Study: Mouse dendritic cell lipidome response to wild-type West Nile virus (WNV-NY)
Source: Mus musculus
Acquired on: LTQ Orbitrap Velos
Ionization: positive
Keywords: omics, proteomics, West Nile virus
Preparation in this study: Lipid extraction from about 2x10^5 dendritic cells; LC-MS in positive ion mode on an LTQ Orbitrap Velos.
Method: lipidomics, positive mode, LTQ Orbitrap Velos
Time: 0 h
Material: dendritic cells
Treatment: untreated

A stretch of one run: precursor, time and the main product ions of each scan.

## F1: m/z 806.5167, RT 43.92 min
{152.008, 53} {184.075, 127} {219.177, 41} {241.159, 39} {370.178, 203} {535.478, 10} {588.347, 154} {806.516, 999}

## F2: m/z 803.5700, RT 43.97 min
{115.076, 46} {118.921, 50} {121.029, 71} {184.075, 107} {219.176, 999} {220.180, 402} {221.185, 79} {437.875, 54}
{439.412, 40} {444.208, 47} {469.077, 46} {510.082, 42} {510.161, 68} {551.762, 39} {625.551, 52} {650.453, 45}
{698.489, 46}

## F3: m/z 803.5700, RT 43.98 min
{203.140, 94} {204.055, 47} {219.147, 999} {220.146, 699} {221.217, 166} {505.360, 22} {506.308, 21} {561.486, 27}
{562.335, 43} {618.507, 41} {674.519, 27} {709.233, 28} {729.473, 45} {730.554, 116} {747.554, 21} {784.642, 26}
{785.975, 231} {786.622, 327}

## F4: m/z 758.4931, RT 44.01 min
{183.994, 999} {220.073, 26} {281.057, 50} {310.387, 37} {311.307, 53} {312.388, 235} {326.390, 31} {429.162, 45}
{447.312, 64} {503.294, 40} {520.089, 34} {540.326, 43} {617.646, 174} {639.354, 66} {660.342, 20} {702.461, 68}
{740.406, 80} {741.585, 43}

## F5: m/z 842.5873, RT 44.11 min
{184.018, 95} {284.258, 88} {400.216, 110} {404.306, 101} {443.866, 140} {458.368, 109} {467.467, 159} {490.576, 100}
{506.312, 90} {523.481, 86} {532.421, 91} {554.093, 89} {558.451, 266} {567.557, 127} {568.662, 158} {575.665, 99}
{599.165, 245} {600.529, 86} {615.835, 132} {644.703, 110} {656.671, 123} {657.712, 234} {701.781, 258} {722.505, 582}
{756.945, 104} {769.480, 87} {771.192, 105} {776.103, 215} {780.300, 110} {782.665, 87} {786.454, 104} {787.662, 176}
{807.695, 391} {824.477, 999} {825.341, 305} {825.949, 315}

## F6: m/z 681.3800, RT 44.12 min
{171.160, 86} {194.996, 138} {219.155, 35} {227.139, 108} {323.331, 374} {370.352, 35} {397.273, 661} {425.268, 132}
{428.826, 38} {453.461, 46} {463.351, 43} {493.577, 120} {511.596, 70} {526.985, 32} {535.775, 33} {544.821, 42}
{553.237, 70} {555.224, 29} {573.466, 36} {593.533, 52} {597.328, 35} {607.526, 31} {616.365, 76} {619.711, 34}
{621.458, 170} {622.366, 999} {623.576, 52} {625.431, 60} {638.448, 30} {641.251, 51} {643.407, 40} {646.269, 150}
{654.634, 49} {663.352, 287} {664.405, 157} {673.011, 50}

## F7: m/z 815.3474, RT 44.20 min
{116.969, 292} {184.075, 999} {185.079, 79} {186.078, 20} {195.038, 960} {219.177, 45} {532.232, 25} {644.368, 21}
{801.931, 21}

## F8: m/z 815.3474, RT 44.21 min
{184.120, 116} {195.012, 999} {219.150, 29} {596.488, 37} {597.441, 34} {630.822, 36} {686.594, 22} {796.808, 56}
{797.714, 57}

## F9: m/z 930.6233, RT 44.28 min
{254.089, 49} {291.130, 49} {391.124, 64} {577.566, 59} {603.718, 140} {612.912, 82} {629.666, 114} {630.721, 50}
{631.884, 208} {633.560, 63} {635.744, 84} {639.574, 63} {646.584, 110} {647.612, 83} {651.455, 65} {656.670, 104}
{658.787, 47} {659.660, 45} {674.689, 52} {726.737, 60} {739.133, 66} {759.692, 61} {767.615, 70} {776.646, 102}
{787.019, 48} {807.060, 118} {865.950, 109} {878.984, 67} {888.180, 85} {889.845, 55} {894.458, 57} {901.341, 136}
{912.624, 119} {913.586, 999} {917.135, 60} {918.089, 51}

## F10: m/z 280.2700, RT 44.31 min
{95.087, 57} {97.102, 35} {100.077, 24} {107.087, 14} {109.102, 62} {111.082, 16} {111.118, 18} {114.093, 41}
{121.102, 31} {123.118, 55} {125.098, 14} {128.108, 45} {133.103, 29} {135.118, 40} {137.134, 34} {139.113, 13}
{142.124, 40} {147.118, 29} {149.134, 38} {151.113, 14} {151.150, 35} {156.140, 33} {161.134, 34} {163.150, 32}
{165.165, 55} {167.145, 16} {170.156, 32} {175.150, 31} {179.181, 43} {184.172, 34} {189.166, 18} {198.187, 21}
{221.229, 26} {245.229, 334} {263.240, 553} {280.267, 999}

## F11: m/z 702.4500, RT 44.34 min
{101.931, 46} {125.067, 57} {150.136, 42} {154.849, 57} {184.075, 999} {185.079, 78} {313.277, 250} {339.293, 473}
{364.264, 76} {518.338, 48} {586.929, 54} {669.061, 56} {702.443, 573}

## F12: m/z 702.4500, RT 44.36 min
{184.050, 161} {265.175, 29} {266.294, 34} {313.277, 141} {339.206, 264} {364.336, 999} {368.701, 24} {371.216, 21}
{390.280, 855} {391.394, 35} {392.274, 55} {413.145, 24} {418.385, 31} {421.453, 21} {423.482, 24} {442.248, 25}
{445.029, 22} {483.510, 32} {507.376, 42} {519.141, 24} {561.675, 105} {610.862, 32} {616.461, 37} {639.784, 83}
{644.493, 64} {646.388, 108} {657.699, 106} {658.911, 45} {667.543, 106} {670.636, 21} {680.803, 40} {684.523, 534}
{685.478, 90} {688.540, 26} {694.055, 31}

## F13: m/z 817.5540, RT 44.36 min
{116.970, 144} {119.958, 38} {143.169, 35} {144.066, 47} {163.113, 149} {181.029, 74} {184.075, 285} {195.039, 181}
{217.162, 57} {219.176, 999} {337.737, 36} {369.186, 143} {491.029, 57} {620.709, 43}

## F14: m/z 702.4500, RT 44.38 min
{184.004, 107} {256.260, 69} {279.243, 20} {337.283, 21} {338.734, 47} {339.377, 388} {354.904, 24} {364.236, 999}
{366.305, 50} {390.280, 731} {390.895, 79} {392.434, 46} {395.200, 51} {421.375, 75} {447.371, 34} {473.410, 23}
{483.303, 188} {484.353, 45} {524.281, 31} {550.445, 20} {559.891, 34} {561.694, 65} {578.411, 29} {609.226, 20}
{628.434, 32} {646.486, 72} {657.314, 95} {666.621, 65} {667.776, 22} {670.481, 38} {684.568, 451} {685.525, 172}
{691.442, 33}

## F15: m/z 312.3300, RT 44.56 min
{97.104, 39} {110.117, 30} {111.091, 27} {123.165, 31} {124.046, 34} {125.109, 34} {126.109, 30} {137.159, 49}
{138.106, 34} {139.132, 24} {166.124, 23} {220.280, 41} {222.262, 74} {237.265, 25} {238.164, 67} {239.197, 279}
{240.206, 999} {241.171, 30} {256.190, 114} {257.233, 105} {258.228, 322} {277.223, 83} {294.294, 34} {295.250, 148}

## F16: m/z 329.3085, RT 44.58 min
{92.087, 25} {95.087, 29} {97.102, 35} {98.985, 999} {116.969, 78} {121.102, 49} {133.103, 42} {146.856, 27}
{175.149, 40} {195.038, 185} {197.155, 27} {268.266, 270} {287.154, 24} {312.327, 26} {320.105, 30}

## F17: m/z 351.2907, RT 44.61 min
{111.143, 68} {113.095, 25} {123.114, 33} {137.141, 57} {165.150, 64} {191.232, 28} {195.170, 37} {199.031, 23}
{213.106, 26} {225.268, 65} {231.263, 47} {235.244, 57} {239.227, 110} {248.231, 35} {249.259, 32} {253.214, 44}
{263.294, 40} {272.952, 30} {275.044, 38} {281.190, 68} {289.200, 22} {290.298, 36} {295.127, 105} {301.337, 31}
{305.372, 47} {307.295, 105} {309.250, 33} {315.291, 332} {316.290, 63} {319.385, 25} {323.203, 71} {333.293, 999}
{334.307, 114}

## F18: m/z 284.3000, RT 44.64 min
{111.018, 54} {128.131, 35} {144.100, 20} {150.148, 80} {167.191, 23} {170.204, 25} {183.227, 21} {186.201, 88}
{195.238, 23} {213.260, 44} {247.271, 80} {248.198, 158} {249.284, 467} {266.271, 400} {267.319, 999}

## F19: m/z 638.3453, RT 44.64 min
{311.352, 27} {526.325, 42} {581.361, 164} {582.319, 999} {583.254, 42} {620.546, 32} {621.386, 589}

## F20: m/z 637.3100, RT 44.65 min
{393.091, 60} {525.185, 184} {581.249, 999} {637.312, 390}

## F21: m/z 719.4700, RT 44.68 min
{107.064, 50} {116.873, 45} {136.085, 77} {137.157, 51} {184.076, 173} {191.145, 999} {192.148, 521} {193.152, 133}
{270.076, 51} {286.215, 57} {373.035, 53} {413.046, 51} {427.665, 55} {487.066, 51} {510.179, 75} {525.169, 80}
{532.222, 112} {639.219, 45}

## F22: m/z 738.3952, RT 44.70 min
{229.158, 34} {454.211, 26} {548.322, 999} {549.364, 23} {553.244, 39} {597.634, 119} {609.202, 31} {621.504, 20}
{678.235, 24} {682.317, 303} {695.531, 58} {720.468, 62} {721.421, 35}

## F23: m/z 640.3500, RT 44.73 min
{183.200, 35} {311.297, 215} {312.302, 171} {313.304, 65} {330.774, 38} {331.136, 60} {332.134, 56} {387.197, 132}
{388.201, 135} {434.162, 139} {480.719, 37} {527.191, 101} {528.195, 118} {583.254, 316} {584.257, 999} {588.262, 34}

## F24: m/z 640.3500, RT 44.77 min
{311.360, 155} {312.336, 186} {353.390, 37} {367.053, 26} {378.737, 45} {387.295, 26} {388.315, 24} {433.215, 112}
{434.254, 106} {435.163, 26} {493.656, 21} {505.314, 22} {531.788, 21} {577.560, 58} {583.300, 387} {584.367, 999}
{585.453, 33} {586.445, 26} {594.531, 43} {595.546, 32} {605.588, 50} {621.375, 52} {622.545, 148} {623.469, 790}
{624.505, 21}

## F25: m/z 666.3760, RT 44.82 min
{215.145, 28} {223.054, 37} {271.208, 66} {279.117, 89} {335.180, 108} {433.158, 48} {453.128, 67} {509.190, 387}
{565.254, 161} {621.316, 999}

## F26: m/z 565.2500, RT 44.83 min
{215.191, 37} {241.237, 39} {271.218, 106} {279.125, 58} {335.208, 164} {453.232, 69} {509.241, 999} {510.035, 23}

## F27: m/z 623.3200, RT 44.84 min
{215.147, 40} {239.069, 39} {242.170, 38} {245.143, 33} {271.234, 48} {272.284, 52} {273.196, 34} {279.237, 65}
{280.181, 49} {295.141, 50} {296.182, 51} {321.105, 59} {335.245, 38} {336.231, 61} {337.225, 44} {351.260, 52}
{352.277, 61} {361.120, 53} {377.172, 117} {378.127, 127} {416.217, 35} {417.226, 340} {433.235, 661} {434.218, 999}
{435.225, 281} {454.196, 78} {455.205, 32} {509.292, 58} {510.270, 282} {511.271, 206} {565.329, 45} {566.364, 358}
{567.331, 533}

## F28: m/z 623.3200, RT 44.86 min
{215.201, 32} {223.113, 32} {239.019, 36} {245.018, 39} {271.281, 36} {272.227, 39} {279.197, 54} {280.221, 45}
{295.178, 48} {296.169, 49} {321.095, 55} {322.114, 34} {335.215, 37} {336.193, 57} {337.225, 35} {351.252, 42}
{352.219, 77} {361.156, 42} {377.230, 130} {378.122, 95} {417.218, 281} {433.228, 613} {434.213, 999} {435.224, 258}
{453.267, 35} {454.161, 79} {509.238, 55} {510.274, 221} {511.338, 176} {565.448, 43} {566.370, 339} {567.340, 456}

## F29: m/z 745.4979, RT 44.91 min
{163.126, 25} {191.055, 545} {219.188, 78} {269.171, 32} {325.318, 39} {410.207, 282} {508.367, 64} {531.172, 25}
{532.284, 350} {588.310, 320} {604.644, 61} {643.408, 66} {644.355, 999} {700.363, 936} {727.998, 21} {728.710, 25}
{745.491, 30}

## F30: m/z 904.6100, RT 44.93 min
{97.102, 80} {117.092, 170} {133.087, 999} {134.155, 46} {177.114, 243} {226.163, 42} {377.973, 47} {411.413, 37}
{507.428, 45} {550.096, 41} {566.246, 56} {614.937, 40} {671.979, 42} {713.736, 45} {863.569, 37}

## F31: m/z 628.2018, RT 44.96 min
{212.186, 59} {223.101, 196} {283.340, 85} {296.103, 56} {339.395, 76} {341.304, 575} {342.334, 300} {344.301, 322}
{355.196, 248} {371.073, 999} {383.296, 52} {413.271, 53} {425.345, 100} {436.494, 65} {445.144, 208} {447.348, 179}
{453.289, 92} {478.723, 53} {495.404, 79} {498.289, 87} {544.543, 53} {551.455, 50} {555.158, 61} {565.544, 122}
{570.713, 120} {571.435, 130} {572.309, 398} {583.503, 147} {584.586, 136} {590.434, 57} {593.321, 214} {609.510, 377}
{610.507, 466} {611.483, 830} {612.952, 82} {619.413, 117}

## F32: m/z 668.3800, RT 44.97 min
{223.054, 38} {224.057, 24} {271.209, 24} {272.212, 47} {273.216, 23} {279.117, 54} {280.121, 62} {281.123, 29}
{335.180, 34} {336.184, 44} {337.186, 38} {433.158, 28} {434.162, 58} {435.164, 47} {453.127, 22} {454.130, 53}
{455.132, 47} {509.188, 35} {510.194, 199} {511.196, 302} {566.257, 30} {567.260, 84} {622.320, 130} {623.323, 999}

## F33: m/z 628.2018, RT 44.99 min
{203.188, 69} {222.982, 387} {233.091, 96} {270.293, 77} {283.311, 86} {327.140, 76} {341.314, 999} {342.335, 171}
{344.305, 280} {347.320, 103} {354.118, 92} {355.101, 271} {371.147, 701} {387.246, 73} {445.290, 227} {447.448, 133}
{453.310, 134} {499.461, 153} {541.823, 134} {546.256, 92} {547.650, 123} {564.817, 72} {565.639, 245} {571.276, 179}
{572.381, 557} {573.356, 74} {577.128, 122} {583.395, 234} {584.850, 83} {591.581, 131} {593.279, 512} {596.035, 80}
{609.527, 553} {610.485, 515} {611.464, 684} {620.213, 89}

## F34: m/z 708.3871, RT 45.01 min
{621.377, 999} {622.475, 22} {652.432, 29} {662.630, 21} {663.516, 671} {667.273, 211} {691.668, 22}

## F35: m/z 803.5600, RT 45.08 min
{188.113, 21} {203.190, 55} {204.094, 50} {219.146, 999} {220.141, 733} {221.104, 219} {382.417, 26} {385.992, 34}
{413.404, 27} {470.259, 28} {506.252, 21} {520.446, 22} {561.365, 36} {562.379, 43} {581.452, 21} {591.339, 21}
{597.494, 37} {617.437, 43} {618.451, 44} {646.401, 45} {673.406, 22} {684.429, 38} {701.653, 42} {729.460, 59}
{730.578, 111} {740.596, 29} {747.394, 48} {750.711, 38} {757.160, 34} {760.093, 20} {765.351, 23} {782.672, 28}
{785.923, 242} {786.642, 542} {794.049, 20} {795.091, 23}

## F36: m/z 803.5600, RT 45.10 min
{183.063, 40} {203.113, 108} {204.130, 67} {219.126, 999} {220.119, 889} {221.225, 227} {299.732, 35} {347.378, 30}
{413.284, 34} {496.357, 24} {508.227, 25} {510.420, 22} {544.269, 20} {561.371, 27} {562.244, 33} {574.797, 23}
{585.698, 36} {601.722, 25} {615.463, 21} {618.294, 47} {646.165, 47} {673.512, 25} {674.447, 33} {702.766, 37}
{729.762, 42} {730.535, 69} {732.587, 29} {747.465, 35} {757.273, 26} {784.521, 39} {785.522, 190} {786.519, 412}
{787.359, 20} {789.949, 52}

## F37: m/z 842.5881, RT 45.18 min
{184.048, 190} {279.772, 293} {349.323, 602} {386.944, 381} {388.245, 268} {512.529, 172} {558.176, 541} {559.461, 365}
{561.774, 281} {564.257, 245} {585.615, 572} {586.917, 324} {587.600, 397} {589.665, 176} {592.625, 236} {605.243, 256}
{624.785, 335} {648.118, 207} {651.637, 267} {655.533, 209} {679.603, 183} {680.340, 231} {716.609, 315} {722.304, 999}
{723.503, 246} {733.182, 241} {752.726, 340} {757.468, 416} {782.828, 175} {783.825, 280} {784.651, 282} {786.146, 247}
{804.464, 320} {819.255, 209} {824.367, 891} {825.478, 390}

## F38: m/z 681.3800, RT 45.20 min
{195.030, 38} {227.185, 32} {279.140, 39} {311.365, 30} {361.227, 23} {391.290, 24} {397.279, 39} {408.265, 23}
{524.540, 34} {553.651, 22} {558.494, 20} {568.582, 22} {596.110, 52} {598.350, 40} {605.351, 21} {607.270, 31}
{621.599, 137} {622.504, 999} {628.533, 28} {631.017, 22} {636.771, 52} {646.466, 54} {651.582, 21} {663.378, 126}
{672.879, 81}

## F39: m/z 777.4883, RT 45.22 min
{342.311, 172} {369.199, 214} {387.477, 268} {390.401, 481} {391.351, 297} {392.354, 535} {397.447, 187} {404.472, 236}
{433.265, 152} {464.453, 141} {492.941, 119} {545.409, 141} {592.566, 186} {622.392, 157} {627.275, 245} {639.557, 144}
{641.581, 230} {645.332, 185} {647.233, 268} {648.328, 625} {658.628, 168} {686.493, 175} {693.781, 164} {703.955, 210}
{704.572, 221} {714.684, 163} {718.312, 184} {719.476, 243} {721.513, 281} {730.901, 193} {736.687, 118} {740.985, 176}
{742.608, 361} {749.483, 112} {759.620, 763} {760.572, 999}

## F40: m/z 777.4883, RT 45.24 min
{327.287, 152} {365.298, 155} {369.161, 175} {388.342, 244} {390.300, 265} {391.395, 150} {392.255, 265} {415.330, 144}
{427.883, 166} {449.940, 253} {504.350, 139} {536.340, 471} {571.390, 150} {592.052, 611} {621.455, 376} {622.565, 180}
{636.688, 334} {639.624, 144} {643.481, 563} {647.410, 227} {648.340, 643} {658.716, 206} {665.466, 155} {668.487, 227}
{696.532, 280} {704.395, 412} {714.531, 616} {715.529, 256} {717.513, 171} {718.662, 156} {721.282, 179} {722.659, 159}
{733.601, 211} {734.725, 240} {759.404, 999} {760.663, 792}
